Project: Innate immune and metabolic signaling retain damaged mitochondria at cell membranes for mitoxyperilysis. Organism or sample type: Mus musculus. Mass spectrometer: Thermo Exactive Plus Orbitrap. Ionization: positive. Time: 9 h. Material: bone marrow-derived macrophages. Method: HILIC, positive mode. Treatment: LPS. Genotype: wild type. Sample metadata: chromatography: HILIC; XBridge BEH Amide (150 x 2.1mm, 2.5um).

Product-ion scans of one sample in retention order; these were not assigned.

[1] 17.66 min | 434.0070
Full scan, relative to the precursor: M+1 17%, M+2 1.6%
strong (>30%): 104.9923
medium (5-30%): 105.9956 186.9953 187.9987

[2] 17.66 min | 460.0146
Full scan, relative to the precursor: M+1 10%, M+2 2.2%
strong (>30%): 214.0061
medium (5-30%): 296.0087

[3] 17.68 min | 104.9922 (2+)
strong (>30%): 60.0810 61.0844 91.6221 104.9924 115.8522
medium (5-30%): 50.9273 54.5684 61.4908 68.1580 73.9524 79.5879 81.3032 81.6306 87.0783 93.3410 93.5698 101.7800 106.7009 112.8417 118.5307 120.7696 121.4163

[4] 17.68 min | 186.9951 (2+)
strong (>30%): 104.9923

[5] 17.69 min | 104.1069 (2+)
strong (>30%): 104.1069
medium (5-30%): 60.0810
weak (<5%): 58.0653

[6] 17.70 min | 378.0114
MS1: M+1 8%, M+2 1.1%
strong (>30%): 214.0062

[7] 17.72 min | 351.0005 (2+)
strong (>30%): 104.9923
medium (5-30%): 186.9953

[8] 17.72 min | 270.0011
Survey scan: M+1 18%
strong (>30%): 104.9923 105.9957

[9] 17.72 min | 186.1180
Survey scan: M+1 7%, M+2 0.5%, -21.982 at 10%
strong (>30%): 186.1182
weak (<5%): 63.0223 70.9960 72.9877 110.1515 117.1136 126.0353 136.8325 164.8765 179.8614

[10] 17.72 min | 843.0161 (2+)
strong (>30%): 104.9923 186.9953 268.9980

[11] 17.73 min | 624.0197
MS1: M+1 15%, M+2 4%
strong (>30%): 214.0062 296.0088

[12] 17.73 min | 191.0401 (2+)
strong (>30%): 191.0403
medium (5-30%): 62.9819 173.0298

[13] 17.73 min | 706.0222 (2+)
strong (>30%): 214.0062 296.0088

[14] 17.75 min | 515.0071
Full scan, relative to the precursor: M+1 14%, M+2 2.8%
strong (>30%): 104.9923 186.9954
weak (<5%): 268.9981

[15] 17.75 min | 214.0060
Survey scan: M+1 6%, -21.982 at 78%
strong (>30%): 214.0062
weak (<5%): 62.9820 159.9958 195.9960 196.9996

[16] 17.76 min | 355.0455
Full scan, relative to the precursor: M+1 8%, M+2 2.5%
strong (>30%): 191.0402
medium (5-30%): 173.0297 213.0221

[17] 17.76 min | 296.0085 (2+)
strong (>30%): 214.0062
medium (5-30%): 104.1070

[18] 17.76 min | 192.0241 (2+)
strong (>30%): 62.9819 174.0138 174.9978 192.0244
medium (5-30%): 147.0030 174.0331

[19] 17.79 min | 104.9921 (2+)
strong (>30%): 60.0810 61.0844

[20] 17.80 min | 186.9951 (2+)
strong (>30%): 104.9923

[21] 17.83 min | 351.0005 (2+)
strong (>30%): 104.9923
medium (5-30%): 186.9120 186.9954
weak (<5%): 204.9225

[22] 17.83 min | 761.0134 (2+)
strong (>30%): 104.9923 186.9953 268.9979
medium (5-30%): 268.9146 350.9174

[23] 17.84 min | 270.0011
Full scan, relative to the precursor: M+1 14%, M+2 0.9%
strong (>30%): 104.9924 105.9957

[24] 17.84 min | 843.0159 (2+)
strong (>30%): 104.9923 186.9953 268.9980
medium (5-30%): 268.9146 350.9174

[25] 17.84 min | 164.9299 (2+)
strong (>30%): 62.9820 164.9301

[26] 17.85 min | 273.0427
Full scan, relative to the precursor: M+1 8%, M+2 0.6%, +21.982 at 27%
strong (>30%): 191.0404
medium (5-30%): 173.0298

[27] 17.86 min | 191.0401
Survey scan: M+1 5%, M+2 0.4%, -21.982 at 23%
strong (>30%): 191.0403
medium (5-30%): 62.9819 173.0298
weak (<5%): 91.6231

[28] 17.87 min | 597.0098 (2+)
strong (>30%): 104.9922 186.9953
medium (5-30%): 186.9119 268.9145 268.9979 350.9173

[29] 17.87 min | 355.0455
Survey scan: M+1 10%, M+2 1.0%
strong (>30%): 191.0403
medium (5-30%): 213.0221
weak (<5%): 173.0297 231.0325

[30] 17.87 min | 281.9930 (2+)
strong (>30%): 199.9906
medium (5-30%): 62.9819

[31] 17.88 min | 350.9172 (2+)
strong (>30%): 104.9923 186.9119
medium (5-30%): 186.9953 204.9224

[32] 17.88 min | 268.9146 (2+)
strong (>30%): 104.9923
medium (5-30%): 186.9120

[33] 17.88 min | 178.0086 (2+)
strong (>30%): 62.9819 160.9821 178.0087
medium (5-30%): 116.9923 117.9876 132.9873
weak (<5%): 88.9973

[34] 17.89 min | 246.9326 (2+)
strong (>30%): 164.9300
medium (5-30%): 82.9449 186.9120

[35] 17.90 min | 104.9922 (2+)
strong (>30%): 50.8261 51.5032 52.4195 54.2492 66.4498 69.2897 74.0267 81.6964 91.6237 98.7137

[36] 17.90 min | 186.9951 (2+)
strong (>30%): 104.9923

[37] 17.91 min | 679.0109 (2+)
strong (>30%): 104.9923 186.9953
medium (5-30%): 268.9145 268.9979 350.9173
weak (<5%): 186.9118

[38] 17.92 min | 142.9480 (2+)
strong (>30%): 124.9375 142.9481

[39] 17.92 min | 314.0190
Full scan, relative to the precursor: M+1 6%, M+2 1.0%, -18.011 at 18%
strong (>30%): 150.0138
medium (5-30%): 120.0032
weak (<5%): 62.9819

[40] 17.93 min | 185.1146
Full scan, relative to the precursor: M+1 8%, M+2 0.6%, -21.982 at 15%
strong (>30%): 185.1148
weak (<5%): 59.0063 105.1454 136.1263 177.1115

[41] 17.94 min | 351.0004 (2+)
strong (>30%): 104.9923
medium (5-30%): 186.9118 186.9953
weak (<5%): 204.9223

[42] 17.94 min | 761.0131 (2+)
strong (>30%): 104.9921 186.9951 268.9977
medium (5-30%): 268.9144 350.9171

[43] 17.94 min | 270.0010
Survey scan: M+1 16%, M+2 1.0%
strong (>30%): 104.9923 105.9956

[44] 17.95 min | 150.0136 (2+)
strong (>30%): 62.9819 120.0032 150.0137

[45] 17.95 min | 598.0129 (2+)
strong (>30%): 104.9922 186.9952
medium (5-30%): 105.9955 187.9986 268.9144 268.9978 270.0012
weak (<5%): 186.9118 350.9172

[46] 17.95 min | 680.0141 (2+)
strong (>30%): 104.9922 186.9952 187.9986
medium (5-30%): 105.9955 268.9145 268.9978 270.0013 350.9172

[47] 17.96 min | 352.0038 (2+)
strong (>30%): 104.9923 105.9956
medium (5-30%): 186.9119 186.9954 187.9987
weak (<5%): 204.9225

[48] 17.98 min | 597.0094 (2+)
strong (>30%): 104.9923 186.9953
medium (5-30%): 268.9145 268.9979
weak (<5%): 186.9118 350.9173

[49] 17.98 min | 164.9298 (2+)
strong (>30%): 62.9819 164.9300

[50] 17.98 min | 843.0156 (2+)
strong (>30%): 186.9952 268.9978
medium (5-30%): 268.9147 350.9173

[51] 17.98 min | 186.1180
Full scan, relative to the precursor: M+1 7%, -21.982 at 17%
strong (>30%): 186.1181
weak (<5%): 79.0866 104.0258 153.1242 172.0319

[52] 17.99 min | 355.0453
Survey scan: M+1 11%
strong (>30%): 191.0403
weak (<5%): 173.0298 213.0222 231.0325

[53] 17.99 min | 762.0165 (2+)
strong (>30%): 186.9953 268.9979 270.0013
medium (5-30%): 187.9986 268.9146 350.9173
weak (<5%): 105.9956 351.9208

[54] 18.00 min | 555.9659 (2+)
strong (>30%): 104.9923 186.9953 268.9146 350.9174
medium (5-30%): 186.9117 432.9207
weak (<5%): 268.9980 450.8478 514.8414 514.9244

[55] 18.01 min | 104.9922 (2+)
strong (>30%): 53.4657 54.3655 56.7023 58.9694 63.8063 64.8119 73.3839 74.7182 75.1164 79.1671 80.3829 85.5154 91.6215 112.9921 119.6007

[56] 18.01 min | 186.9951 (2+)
strong (>30%): 104.9924

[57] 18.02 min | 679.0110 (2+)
strong (>30%): 104.9923 186.9954 268.9980
medium (5-30%): 268.9146 350.9174

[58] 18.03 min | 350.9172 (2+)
strong (>30%): 104.9923
medium (5-30%): 186.9120 186.9954
weak (<5%): 204.9225

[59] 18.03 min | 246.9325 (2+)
strong (>30%): 164.9301
medium (5-30%): 82.9449 186.9120
weak (<5%): 104.9923

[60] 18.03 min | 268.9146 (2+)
strong (>30%): 104.9923

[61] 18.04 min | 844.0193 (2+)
strong (>30%): 186.9953 268.9980 270.0013
medium (5-30%): 187.9986 268.9148 350.9174
weak (<5%): 351.9208

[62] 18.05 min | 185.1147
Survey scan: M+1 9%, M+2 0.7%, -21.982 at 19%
strong (>30%): 185.1148
weak (<5%): 65.0848 93.8762 121.1603 129.9948

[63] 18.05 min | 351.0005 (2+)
strong (>30%): 104.9923
medium (5-30%): 186.9119 186.9953
